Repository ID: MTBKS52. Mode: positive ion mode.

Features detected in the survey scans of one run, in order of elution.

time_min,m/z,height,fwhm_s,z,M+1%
17.10,619.599,3.7e1,12,-,-
17.10,603.557,2.5e1,5,-,-
17.10,414.284,2.0e1,6,-,-
17.10,555.567,2.0e1,7,-,-
17.10,526.430,1.4e1,4,-,-
17.11,616.582,4.4e1,13,-,-
17.11,548.517,4.2e1,24,-,-
17.11,649.652,3.2e1,10,-,-
17.11,146.980,2.9e1,5,-,-
17.11,520.481,2.7e1,8,-,-
17.11,537.511,2.4e1,10,-,-
17.11,508.948,2.3e1,6,-,-
17.11,508.483,2.2e1,8,-,-
17.11,601.548,2.1e1,4,-,-
17.11,518.470,1.8e1,3,-,-
17.11,507.469,1.7e1,5,-,-
17.11,603.392,1.2e1,6,-,-
17.12,674.653,4.3e1,17,-,-
17.12,539.536,3.2e1,14,-,-
17.12,663.665,3.2e1,10,-,-
17.12,617.577,2.6e1,6,-,-
17.12,665.684,2.5e1,9,-,-
17.12,112.087,2.1e1,8,-,-
17.12,494.477,1.9e1,5,-,-
17.12,758.727,1.2e1,4,-,-
17.12,526.535,4.2e1,8,-,-
17.12,588.550,4.2e1,14,-,-
17.12,496.488,2.4e1,7,-,-
17.12,770.813,2.2e1,5,-,-
17.12,726.691,2.1e1,6,-,-
17.12,718.708,1.9e1,5,-,-
17.12,530.846,1.8e1,8,-,-
17.12,480.455,1.5e1,4,-,-
17.13,602.563,4.9e1,25,-,-
17.13,562.535,4.9e1,21,1,50
17.13,304.977,3.4e1,4,-,-
17.13,512.517,3.2e1,8,-,-
17.13,549.515,2.7e1,8,-,-
17.14,567.568,3.1e1,9,-,-
17.14,577.550,2.8e1,7,-,-
